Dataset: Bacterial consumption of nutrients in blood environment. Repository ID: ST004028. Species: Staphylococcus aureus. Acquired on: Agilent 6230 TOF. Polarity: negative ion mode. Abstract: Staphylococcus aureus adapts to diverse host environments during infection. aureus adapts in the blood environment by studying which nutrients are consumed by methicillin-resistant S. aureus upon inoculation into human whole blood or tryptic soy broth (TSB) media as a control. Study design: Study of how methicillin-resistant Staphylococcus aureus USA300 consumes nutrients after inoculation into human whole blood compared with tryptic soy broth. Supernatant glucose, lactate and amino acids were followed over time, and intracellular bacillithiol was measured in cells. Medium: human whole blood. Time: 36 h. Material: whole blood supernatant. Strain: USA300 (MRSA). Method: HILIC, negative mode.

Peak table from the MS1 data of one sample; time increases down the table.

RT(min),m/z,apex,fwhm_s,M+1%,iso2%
21.25,206.964,6.4e3,6,-,-
21.25,250.954,6.3e3,5,-,-
21.27,444.882,9.2e3,55,-,-
21.27,98.970,8.4e3,342,-,-
21.27,505.876,8.2e3,10,-,-
21.27,265.950,7.7e3,42,-,-
21.27,306.931,6.9e3,23,-,-
21.28,452.866,7.6e3,19,-,-
21.30,212.954,1.5e4,14,-,-
21.30,211.956,1.2e4,9,-,-
21.30,544.832,6.2e3,80,-,-
21.32,552.861,9.6e3,51,-,-
21.32,530.830,9.0e3,264,-,-
21.32,429.900,6.4e3,43,-,-
21.33,506.868,1.2e4,40,-,-
21.33,422.862,9.2e3,9,-,-
21.33,443.894,7.0e3,52,-,-
21.35,1022.553,8.8e3,9,-,-
21.35,1038.011,8.5e3,6,-,-
21.35,266.966,6.4e3,18,-,-
21.35,538.826,6.3e3,35,-,-
21.37,360.981,7.6e3,120,-,-
21.37,466.874,6.9e3,9,-,-
21.38,264.949,2.5e4,14,-,-
21.38,318.932,1.9e4,79,-,-
21.38,436.886,9.8e3,8,-,-
21.38,466.869,8.0e3,73,-,-
21.38,268.904,7.3e3,62,-,-
21.40,386.882,6.6e3,45,-,-
21.42,460.856,7.2e3,8,-,-
21.43,284.937,1.3e4,11,-,-
21.43,420.858,8.8e3,10,-,-
21.43,237.950,8.0e3,125,-,-
21.43,443.897,6.3e3,8,-,-
21.45,128.978,1.4e4,15,-,-
21.45,454.862,1.1e4,11,-,-
21.45,276.922,1.0e4,62,-,-
21.45,476.852,6.3e3,56,-,-
21.47,275.000,1.1e4,84,-,-
21.47,514.837,6.5e3,16,-,-
21.48,206.960,7.5e3,26,-,-
21.48,612.842,7.0e3,7,-,-
21.52,236.946,9.6e3,62,-,-
21.53,452.859,7.3e3,22,-,-
21.53,516.841,6.8e3,40,-,-
21.55,354.915,1.1e4,25,-,-
21.55,446.872,9.7e3,56,-,-
21.58,258.922,1.0e4,8,-,-
21.58,231.955,6.3e3,136,-,-
21.60,440.872,1.2e4,158,-,-
21.60,336.918,1.0e4,31,-,-
21.60,257.940,7.8e3,17,-,-
21.60,460.860,7.5e3,14,-,-
21.62,436.880,9.7e3,18,-,-
21.63,273.949,2.5e4,376,-,-
21.63,1021.655,1.3e4,9,-,-
21.63,514.846,6.3e3,8,-,-
21.65,452.863,8.7e3,51,-,-
21.65,500.853,7.7e3,94,-,-
21.65,409.896,6.3e3,131,-,-
21.67,335.917,1.4e4,29,-,-
21.67,568.852,7.7e3,19,-,-
21.67,324.912,6.7e3,30,-,-
21.70,506.869,1.2e4,114,-,-
21.70,454.863,1.1e4,17,-,-
21.70,290.927,1.1e4,10,-,-
21.70,268.903,7.4e3,11,-,-
21.70,322.915,6.6e3,11,-,-
21.72,294.907,1.7e4,21,-,-
21.72,157.004,7.1e3,35,-,-
21.72,612.836,6.5e3,11,-,-
21.73,90.146,1.2e4,8,-,-
21.73,548.840,7.2e3,53,-,-
21.73,268.969,6.4e3,15,-,-
21.75,274.941,1.8e4,6,-,-
21.75,454.869,1.2e4,25,-,-
21.75,1038.002,8.7e3,15,-,-
21.75,524.824,7.0e3,8,-,-
21.77,414.887,9.2e3,18,-,-
21.77,492.849,6.3e3,13,-,-
21.78,534.868,1.2e4,112,-,-
21.78,422.856,1.2e4,123,-,-
21.80,211.950,1.2e4,9,-,-
21.82,336.916,8.9e3,11,-,-
21.82,380.897,8.2e3,12,-,-
21.82,246.940,6.8e3,39,-,-
21.82,175.969,6.6e3,28,-,-
21.82,580.784,6.3e3,73,-,-
21.83,354.920,1.1e4,20,-,-
21.83,359.986,7.0e3,85,-,-
21.87,252.927,9.6e3,15,-,-
21.87,443.895,6.8e3,20,-,-
21.88,335.918,1.4e4,13,-,-
21.88,398.904,1.0e4,394,-,-
21.88,551.867,7.7e3,36,-,-
21.88,498.852,7.0e3,14,-,-
21.90,536.853,7.3e3,51,-,-
21.90,319.903,6.3e3,22,-,-
21.92,266.969,6.5e3,12,-,-
21.93,1021.658,1.3e4,29,-,-
